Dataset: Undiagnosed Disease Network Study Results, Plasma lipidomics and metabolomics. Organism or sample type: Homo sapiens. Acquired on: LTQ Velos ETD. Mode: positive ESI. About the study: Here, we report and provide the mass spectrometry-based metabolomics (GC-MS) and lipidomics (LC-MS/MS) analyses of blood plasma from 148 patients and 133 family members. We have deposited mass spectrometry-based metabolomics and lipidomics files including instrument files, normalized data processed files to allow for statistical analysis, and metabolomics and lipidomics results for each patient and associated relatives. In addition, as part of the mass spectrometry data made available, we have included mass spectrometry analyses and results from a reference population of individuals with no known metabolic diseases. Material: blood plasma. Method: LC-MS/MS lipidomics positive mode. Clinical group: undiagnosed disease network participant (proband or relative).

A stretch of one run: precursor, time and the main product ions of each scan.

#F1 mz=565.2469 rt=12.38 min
215.1302:5 271.2068:12 279.1151:7 335.1819:22 453.1260:9 509.2246:100 546.5916:5 547.5554:13 548.5426:5

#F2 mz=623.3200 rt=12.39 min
147.1167:2 215.1430:2 244.9950:1 271.2058:2 272.2090:5 273.2124:2 279.1122:1 280.1204:2 281.1231:1 296.1117:1 335.1764:1 336.1821:2 337.1822:1 343.2216:8 377.0938:2 378.0938:2 433.1534:15 434.1573:24 435.1608:5 454.1255:2 455.1271:2 510.1893:4 511.1893:4 538.3218:2 567.2578:1 605.4521:1 623.3215:100

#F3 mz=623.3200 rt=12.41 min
241.1905:4 242.2420:5 271.2568:5 272.1938:5 273.2817:5 335.2579:7 336.2005:11 337.2337:9 343.2699:10 433.1535:4 434.1183:9 435.1927:5 510.1828:18 511.2489:37 566.1639:30 567.2426:100 605.5104:5

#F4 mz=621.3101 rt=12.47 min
159.0805:10 184.0732:34 193.0411:6 213.1643:9 215.1430:28 223.0518:35 231.0770:4 241.1945:4 243.1744:8 271.2053:52 279.1143:56 297.1252:4 335.1768:34 341.2036:5 377.0933:4 397.0591:5 433.1542:28 453.1224:42 509.1848:88 565.2469:11 621.3117:100

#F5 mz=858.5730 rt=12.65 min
579.2717:7 598.4612:21 600.5400:8 627.3837:6 632.4045:8 640.3691:17 647.3672:7 684.4681:8 690.2564:6 694.7489:8 713.6515:6 717.4577:7 718.3981:13 720.6052:100 722.2974:8 740.5237:12 742.5394:33 750.1644:19 758.2390:8 762.4223:21 768.4769:13 772.5082:7 773.3568:84 774.1782:11 776.5368:47 777.3618:74 796.8392:8 798.3071:34 799.3119:14 800.3938:28 801.4633:13 802.3026:6 814.6685:19 815.6961:7 827.0353:9 840.4803:20

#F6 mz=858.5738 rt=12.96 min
485.1993:15 518.3911:58 522.5710:10 598.7429:23 626.5604:9 628.5195:10 650.5283:14 671.9665:8 685.5829:12 695.1760:14 697.3465:23 725.5327:17 729.9120:13 733.5000:20 734.3864:11 739.5923:11 741.4546:12 771.9136:27 772.7870:23 773.5534:94 774.7496:26 776.3813:56 777.5681:100 786.4752:9 798.3307:75 799.4231:40 800.4759:44 801.4553:26 814.6749:22 822.7486:17 827.8101:13 836.7375:13 840.7430:57 841.5599:29 843.6965:9 850.2870:10

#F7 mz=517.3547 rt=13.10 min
129.0479:4 335.4026:4 343.2336:6 357.2787:5 401.4815:4 431.9826:10 433.1506:5 434.9281:7 449.4640:4 457.3510:13 459.2527:9 467.4058:14 481.4533:15 485.4820:20 498.7255:16 499.4700:100

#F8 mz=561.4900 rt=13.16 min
279.1806:7 293.1569:8 307.2414:11 321.2050:9 377.2428:5 391.3179:9 403.4214:4 405.3700:10 417.3649:15 419.3730:20 421.3586:5 431.3324:19 433.3818:8 435.3506:13 445.3203:10 449.3461:19 463.3711:15 477.3906:10 491.3851:6 507.4787:4 525.4279:40 542.4769:9 543.4412:100 544.4939:14

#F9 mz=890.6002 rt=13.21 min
506.6017:9 518.1898:14 576.3917:9 608.4834:9 610.3123:11 636.5766:9 650.5457:12 662.7213:11 720.5312:11 727.1865:10 731.6464:15 745.3805:12 746.5135:10 750.2889:9 752.5243:20 758.4824:9 773.0718:11 788.4570:9 792.7347:9 803.5845:15 804.2495:9 804.9070:15 805.5460:100 806.2880:19 807.9960:11 808.7390:97 809.8147:9 830.3481:36 831.5465:37 832.5544:80 846.5272:24 855.5637:20 860.0416:17 872.4766:17 873.2849:17 873.8928:9

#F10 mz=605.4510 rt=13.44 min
323.2118:14 325.2676:40 327.2017:18 339.3303:10 481.3487:12 494.5540:13 520.1475:12 521.1624:22 522.9500:19 546.1866:11 547.3532:26 569.3981:10 586.5940:42 587.5094:100 588.5435:56

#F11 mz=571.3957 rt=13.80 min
203.1105:11 225.2151:12 272.2789:25 328.2939:21 367.0898:11 369.3323:13 371.0951:19 372.3543:11 383.2991:16 413.2280:45 429.4149:10 432.2128:10 443.5199:10 451.2890:26 479.5625:9 483.1666:11 484.2854:20 486.0123:39 486.9890:21 489.1407:13 511.3366:18 512.6722:9 513.3764:43 514.0075:9 521.4387:16 527.1204:25 528.4365:22 529.3621:10 535.5164:19 536.5435:10 541.2230:15 552.4003:21 553.3459:100 554.4431:47 555.2559:9 562.9059:56

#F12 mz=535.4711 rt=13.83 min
121.1339:21 123.0556:16 135.1031:24 137.0557:11 149.1799:9 165.0888:5 191.1608:34 209.1694:100 235.2690:16 253.2266:75 265.2773:13 461.4977:15 517.4186:10

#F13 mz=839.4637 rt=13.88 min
286.9333:100 569.1483:6 720.5367:8

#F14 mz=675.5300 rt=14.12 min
184.0204:100 185.0624:32 186.0655:15 593.4241:8 601.4922:6 615.2321:6 617.4221:5 643.4420:4 657.4924:26 658.5398:7

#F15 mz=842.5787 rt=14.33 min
184.0432:13 498.0027:7 522.4827:12 571.6909:7 635.7332:5 666.6282:4 757.6060:100 760.3069:6 761.3718:9 764.3612:4 779.6743:5 780.4320:9 782.5170:15 783.5374:9 784.5968:9 798.9438:6 823.8993:8 824.7495:18

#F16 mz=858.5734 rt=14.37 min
183.8628:12 219.2504:8 422.1177:20 439.8354:12 518.3659:10 599.5558:9 603.9799:13 622.3112:12 632.6775:9 639.1583:10 640.3077:61 673.6414:8 675.5731:13 699.0420:9 706.6161:9 713.5436:28 741.3033:11 762.5746:9 770.5201:10 773.2447:100 773.9752:11 775.7961:10 776.4749:51 777.4164:21 778.5956:8 795.7924:12 798.5264:40 799.5688:55 800.6473:30 802.5444:8 814.5007:27 822.5425:24 827.5898:8 840.6507:58 841.5457:20 851.4852:8

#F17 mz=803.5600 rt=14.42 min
184.0731:5 219.1743:100 220.1776:75 221.1806:16

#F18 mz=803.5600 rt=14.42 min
203.1635:6 219.1148:100 220.1164:75 221.1186:16 729.5807:4 730.4747:9 785.6782:12 786.4937:40

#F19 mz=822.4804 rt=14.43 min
386.0908:5 548.3104:11 604.2282:52 763.5226:8 766.4055:100

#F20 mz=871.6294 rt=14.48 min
219.1615:100 282.8922:17 331.0955:7 372.8880:6 547.7379:6 599.6518:9 602.5966:7 609.0476:12 610.2894:24 699.5789:7 701.4390:6 726.4110:14 728.3674:9 731.7047:8 749.4958:9 754.9363:7 759.8409:7 767.3993:10 771.2435:10 780.5220:10 786.3606:61 787.2328:40 789.2974:39 790.2911:11 807.0992:6 808.1151:9 810.4229:11 811.4472:38 812.4560:6 813.4733:43 814.7390:7 827.2603:21 831.2504:13 839.5237:7 853.6584:22 854.7061:15

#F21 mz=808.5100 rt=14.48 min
152.0066:21 219.1744:13 220.1777:7 241.1564:11 242.1599:6 370.1739:53 371.1770:36 372.1791:4 588.3411:17 589.3442:43 590.3461:8 808.5143:100

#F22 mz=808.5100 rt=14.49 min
241.0916:9 242.1903:5 370.1633:52 371.1318:38 372.1445:6 588.4141:49 589.3542:100 590.3272:23

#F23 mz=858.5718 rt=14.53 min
394.3343:10 511.9272:11 525.4186:9 553.4224:10 598.7081:11 604.3771:17 640.3115:50 644.5385:9 645.3170:11 671.4326:11 673.6518:38 675.6170:15 682.8755:14 697.5005:14 702.4322:8 713.9567:19 733.4664:12 740.4387:20 755.4599:12 756.3658:8 773.2939:100 774.3021:22 776.4853:33 777.5892:12 786.9122:16 798.3458:40 799.7044:90 800.7799:22 801.3907:23 819.6924:9 822.7075:11 826.6496:19 836.2381:10 840.1268:60 840.7758:46 841.6785:8

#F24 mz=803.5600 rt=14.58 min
203.1283:7 204.0964:6 219.1735:100 220.1745:90 221.2686:17 721.6014:14 729.6450:5 730.4974:11 785.1782:6 785.9510:31 786.5906:40

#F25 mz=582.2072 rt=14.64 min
237.0347:41 371.0661:7 533.1127:100

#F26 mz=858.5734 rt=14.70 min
184.0379:7 466.3021:10 521.4791:8 553.7775:11 556.2390:7 561.6198:6 576.4594:6 577.3546:8 600.0179:8 614.5185:8 618.5654:8 673.6586:24 684.7101:7 713.6190:9 715.5322:15 718.7437:6 740.4137:7 768.6583:8 773.3406:76 774.1780:15 776.4218:18 796.0030:9 798.4328:34 799.5489:66 800.6801:100 801.6404:7 814.6243:19 822.4333:10 826.6939:20 836.6287:12 837.3010:8 841.0056:32 841.7496:9 846.7260:17 848.8278:6 858.5793:89

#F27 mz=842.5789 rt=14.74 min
184.1879:11 508.3842:7 589.3658:6 641.5351:6 679.2907:7 694.5757:5 717.6687:5 722.7866:4 737.5744:4 753.5538:14 754.6271:60 755.6935:6 757.5383:34 760.5100:20 761.3142:16 764.8702:7 765.6606:12 780.7337:9 782.5441:45 783.6578:100 784.6508:17 785.5620:10 799.3142:8 808.8094:9 810.7376:5 812.2462:5 824.6379:41 825.7105:12 833.3948:4

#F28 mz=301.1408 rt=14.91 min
71.1021:5 121.1212:7 144.0900:9 147.0141:8 164.9691:9 170.1580:12 171.1134:14 173.1873:16 174.0526:8 175.1076:10 175.9448:5 181.1314:8 195.0968:16 197.0876:5 201.8553:7 213.2665:5 217.1144:21 219.0134:44 227.2445:8 230.9963:6 237.3003:11 240.2075:75 241.1883:6 243.1917:9 245.1637:7 251.1384:7 255.1623:15 259.2561:10 268.2632:9 273.2134:18 283.1739:100 284.1187:26 292.1325:18

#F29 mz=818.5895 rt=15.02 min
184.0850:6 462.1444:6 678.5190:5 689.4823:5 733.3058:8 736.4526:4 758.4806:10 759.4342:25 760.3478:6 782.6093:14 784.6682:28 800.5515:100 801.4823:5

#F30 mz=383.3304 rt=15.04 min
111.1333:4 125.1117:4 157.0842:16 159.1267:7 160.8235:6 171.1171:6 247.2733:16 253.2157:12 255.1688:5 257.2218:8 265.2416:4 270.9124:7 285.3054:7 286.9766:6 297.9804:6 301.1571:10 309.1338:7 323.2029:10 324.1916:7 325.1438:5 327.2832:6 328.1263:5 340.7615:8 342.1378:5 355.3947:5 365.3617:100 366.3716:13 373.7684:10
